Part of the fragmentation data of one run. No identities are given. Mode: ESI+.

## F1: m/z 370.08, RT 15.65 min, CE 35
222.88;16
225.11;14
236.14;22
249.14;17
271.85;19
278.81;15
279.89;100
289.12;19
305.83;17
307.06;15
309.97;41
325.02;30
326.11;21
328.10;21
335.18;15
351.24;20
352.16;87
361.03;14

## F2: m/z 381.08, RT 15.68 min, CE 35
200.95;13
218.97;12
251.10;7
252.05;4
274.98;10
289.23;6
290.88;9
318.99;8
336.79;15
344.98;9
362.89;100

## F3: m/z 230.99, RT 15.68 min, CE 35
124.85;19
129.86;14
140.04;46
141.05;17
142.04;15
142.91;15
147.97;21
156.96;38
165.04;16
184.06;19
185.01;93
186.86;13
189.01;14
202.12;16
203.31;19
212.04;90
213.03;100
214.14;14

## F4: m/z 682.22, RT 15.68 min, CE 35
289.97;5
324.85;28
325.68;9
423.29;6
474.66;20
492.67;44
502.03;66
502.83;46
520.00;50
520.95;100
548.58;14
558.91;14
584.58;12
665.06;40

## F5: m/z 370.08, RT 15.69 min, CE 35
174.15;10
198.03;11
235.18;18
249.83;10
261.85;16
274.26;8
278.92;26
280.01;100
288.48;22
289.09;71
309.85;29
313.29;7
324.15;37
325.20;12
326.04;19
335.13;9
351.35;13
352.20;31

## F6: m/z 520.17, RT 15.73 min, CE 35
159.97;5
178.03;100
357.09;2
357.95;2

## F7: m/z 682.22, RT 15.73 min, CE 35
258.62;3
288.70;20
317.17;6
324.82;61
339.29;9
339.93;42
342.91;10
357.56;11
438.15;2
442.17;3
485.98;4
486.95;4
489.68;4
501.70;56
519.96;100
637.85;8
663.91;28

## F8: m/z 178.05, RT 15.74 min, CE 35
87.89;100
113.93;5
159.91;30

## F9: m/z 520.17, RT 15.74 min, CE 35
177.92;10
179.15;8
179.95;43
258.84;8
270.73;13
288.91;19
322.48;5
324.93;100
342.86;36
367.36;4
379.87;4
384.39;7
393.03;10
423.85;32
477.14;4
486.39;28
487.03;7
504.54;12

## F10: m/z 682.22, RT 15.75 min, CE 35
254.99;31
288.99;34
324.85;87
325.84;61
339.83;11
340.78;47
342.86;10
418.61;28
439.15;13
485.08;8
492.91;100
502.32;43
503.06;23
519.74;86
520.61;86
521.53;19
663.99;37
665.13;47

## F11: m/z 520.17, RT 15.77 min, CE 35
159.83;3
177.90;100
339.56;2
357.27;6

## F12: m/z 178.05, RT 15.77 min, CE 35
87.82;100
113.87;6
159.90;32

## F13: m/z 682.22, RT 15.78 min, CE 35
259.02;3
289.29;3
324.76;24
339.30;15
340.02;7
342.65;3
357.46;5
376.12;2
486.76;9
489.81;5
501.08;10
501.90;20
519.81;100
583.94;6
624.55;6
663.83;30

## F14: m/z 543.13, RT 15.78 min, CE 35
363.05;29
381.14;100
453.20;4

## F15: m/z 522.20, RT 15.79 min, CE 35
177.80;8
179.06;7
180.11;51
258.59;3
271.16;7
288.86;19
306.91;3
313.20;3
324.86;100
341.69;4
342.83;31
376.31;3
393.15;16
424.09;11
485.15;6
486.60;38
487.35;9
504.60;11

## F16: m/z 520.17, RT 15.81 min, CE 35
177.94;100
326.41;2
358.07;3
475.31;3
501.63;3
502.73;2

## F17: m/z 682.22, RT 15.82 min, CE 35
257.09;2
258.96;3
270.92;3
288.76;6
324.48;10
325.10;27
339.93;14
342.75;5
356.31;3
357.30;3
459.23;2
501.41;23
502.03;9
519.88;100
664.00;33
665.39;2

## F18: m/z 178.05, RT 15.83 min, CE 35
87.80;100
113.86;5
159.88;29

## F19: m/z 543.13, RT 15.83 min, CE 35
363.04;25
381.01;100
453.03;4

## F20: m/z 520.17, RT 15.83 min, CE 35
162.01;3
162.98;2
177.95;15
178.96;5
179.96;51
270.16;6
288.86;13
302.12;4
307.20;2
324.40;10
325.01;100
342.76;11
393.24;4
424.04;13
426.84;3
486.61;25
504.13;13
505.06;6

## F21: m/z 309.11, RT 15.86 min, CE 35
180.09;10
216.98;100

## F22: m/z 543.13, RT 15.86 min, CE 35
363.02;25
381.15;100

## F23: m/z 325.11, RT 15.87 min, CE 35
162.95;2
212.03;4
268.11;100
269.21;21
271.06;4
288.42;4
289.06;12
307.02;3

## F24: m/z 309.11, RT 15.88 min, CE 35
180.08;7
180.95;7
217.01;46
218.08;100

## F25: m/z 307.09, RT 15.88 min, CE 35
129.88;4
178.01;8
217.01;100
219.99;7
289.06;5

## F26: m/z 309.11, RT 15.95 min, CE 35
180.02;10
217.00;100

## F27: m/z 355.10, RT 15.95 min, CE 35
159.91;3
178.01;100
265.01;2
313.19;6
331.04;3
336.95;3

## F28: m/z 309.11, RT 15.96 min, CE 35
180.00;7
180.99;7
217.02;41
218.07;100

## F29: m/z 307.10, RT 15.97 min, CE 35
129.92;4
178.01;9
201.97;2
217.00;100
220.02;9
289.06;7

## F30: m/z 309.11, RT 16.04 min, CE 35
179.99;10
216.99;100

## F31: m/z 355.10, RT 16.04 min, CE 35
159.86;3
177.92;100
313.15;6

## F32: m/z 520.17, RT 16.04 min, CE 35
178.02;100
179.00;80
182.27;3
259.02;4
267.92;2
270.28;3
271.58;4
283.43;6
329.16;2
340.95;3
343.13;6
353.18;3
392.27;6
403.04;4
422.99;26
475.31;2
476.23;7
503.11;6

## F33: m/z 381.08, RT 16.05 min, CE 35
201.00;19
216.07;2
218.98;16
233.89;3
234.78;3
246.89;3
251.01;22
252.05;10
258.09;2
274.94;15
288.96;9
291.04;17
318.91;14
335.05;8
336.31;8
336.98;44
344.82;12
362.96;100

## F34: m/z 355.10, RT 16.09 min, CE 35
159.98;3
178.02;100
265.04;2
313.26;6
331.17;4

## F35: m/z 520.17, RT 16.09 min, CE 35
160.04;5
177.96;100
178.92;48
270.31;5
279.06;5
325.93;5
338.97;6
345.24;7
359.09;6
369.18;3
385.12;5
387.10;23
407.98;4
423.03;49
501.03;13
502.46;7
503.39;3
504.08;5

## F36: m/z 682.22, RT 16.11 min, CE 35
235.22;12
241.06;28
259.06;37
288.72;19
313.30;14
325.83;100
339.81;20
341.17;21
357.33;21
371.19;10
502.66;39
504.92;13
520.56;85
521.18;33
592.98;30
635.01;53
663.04;9
664.74;65

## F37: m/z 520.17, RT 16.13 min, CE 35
177.97;100
178.95;45
229.24;7
282.07;6
296.53;2
338.97;8
351.07;5
361.65;4
381.15;2
392.27;4
422.94;26
429.06;2
439.65;7
502.92;5

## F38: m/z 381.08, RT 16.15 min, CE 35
201.01;20
218.96;14
233.95;7
246.65;3
249.11;4
251.06;34
252.03;21
275.01;17
276.97;3
289.14;8
290.98;14
319.01;8
334.98;8
336.05;4
337.00;46
344.88;13
353.24;5
362.97;100

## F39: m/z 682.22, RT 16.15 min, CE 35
223.10;5
289.06;9
290.06;8
309.94;11
313.29;8
324.89;5
325.96;43
358.57;14
387.08;21
492.84;7
502.81;54
519.96;23
520.84;100
547.35;5
549.89;6
596.23;11
664.84;24
667.39;6

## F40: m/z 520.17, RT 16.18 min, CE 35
159.94;5
177.98;100
340.22;4
358.17;2
500.10;2

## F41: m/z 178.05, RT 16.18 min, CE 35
87.85;100
113.89;5
131.97;2
159.91;30

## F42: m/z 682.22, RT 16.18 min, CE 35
276.55;5
288.00;7
288.88;6
309.10;5
325.06;79
339.87;65
356.73;4
357.76;11
367.86;5
429.79;10
485.17;5
486.80;12
501.62;100
502.23;6
519.47;98
520.08;96
548.04;18
663.97;55

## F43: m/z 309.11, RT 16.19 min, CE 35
179.97;6
181.04;8
217.00;40
218.00;100
292.12;2

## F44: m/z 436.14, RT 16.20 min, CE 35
217.09;6
307.15;3
346.05;100
391.09;2

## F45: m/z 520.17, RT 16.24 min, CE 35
159.97;5
178.04;100
267.09;2
270.32;2
357.15;3

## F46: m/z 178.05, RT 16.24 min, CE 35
87.78;100
113.87;6
131.92;2
159.89;29

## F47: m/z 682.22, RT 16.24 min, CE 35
232.32;3
240.96;3
270.66;10
271.29;11
288.85;8
325.11;46
339.76;9
430.02;5
486.81;4
489.89;2
501.66;46
502.34;7
503.65;10
505.03;13
519.80;100
520.52;2
663.87;48
665.23;3

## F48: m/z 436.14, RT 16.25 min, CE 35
217.09;8
307.06;4
346.09;100
391.16;2

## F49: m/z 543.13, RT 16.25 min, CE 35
363.07;20
381.05;100
453.12;6

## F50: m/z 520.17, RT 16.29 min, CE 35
160.13;2
177.98;100
267.05;2

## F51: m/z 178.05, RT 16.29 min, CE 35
87.91;100
113.93;5
159.91;28

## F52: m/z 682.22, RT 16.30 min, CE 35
229.25;3
288.29;21
288.95;11
324.98;58
340.18;26
343.04;9
370.98;10
405.77;5
411.92;9
483.46;3
486.48;11
501.76;71
505.00;11
519.10;22
519.88;100
537.76;11
547.71;9
663.99;51

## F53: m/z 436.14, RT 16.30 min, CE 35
217.05;7
306.93;3
346.07;100

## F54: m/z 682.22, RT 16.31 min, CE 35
228.95;16
289.88;15
313.99;9
324.79;7
326.03;9
340.88;5
375.30;6
487.14;8
490.49;9
505.46;23
520.05;28
520.90;40
592.84;5
663.79;11
664.96;100

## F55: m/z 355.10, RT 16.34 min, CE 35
114.05;6
160.83;6
177.92;91
178.86;100
185.97;6
194.10;6
227.12;10
265.85;14
269.32;7
271.11;5
280.74;8
293.22;7
310.22;7
312.37;5
314.47;12
315.37;18
332.15;14
338.51;11

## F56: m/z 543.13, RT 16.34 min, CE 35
363.04;24
381.03;100
453.26;4

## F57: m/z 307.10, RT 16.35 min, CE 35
129.99;4
178.00;9
216.97;100
219.96;4
289.06;9

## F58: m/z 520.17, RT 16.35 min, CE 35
164.99;9
177.97;65
178.97;34
180.05;73
271.02;12
288.65;29
325.04;100
342.75;36
384.20;6
393.23;14
404.90;10
423.75;20
432.53;10
456.77;6
458.21;12
463.75;7
486.24;88
504.47;22

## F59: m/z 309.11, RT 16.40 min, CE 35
179.99;10
216.97;100

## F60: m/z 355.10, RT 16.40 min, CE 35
113.99;6
115.06;4
128.08;5
159.82;3
177.92;85
179.00;100
193.90;17
265.97;10
270.11;4
294.32;4
296.30;9
311.11;4
312.18;4
314.19;15
314.85;14
315.63;4
332.13;5
338.17;5

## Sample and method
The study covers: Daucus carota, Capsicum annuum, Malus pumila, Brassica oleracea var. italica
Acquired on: LTQ-FT (Thermo Fisher Scientific)
Run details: tissue: peeled bulb; isolate: KDRI2022_SE62_KP012; organism: Allium cepa
Dataset: LC-MS analysis of 15 vegetables and fruits
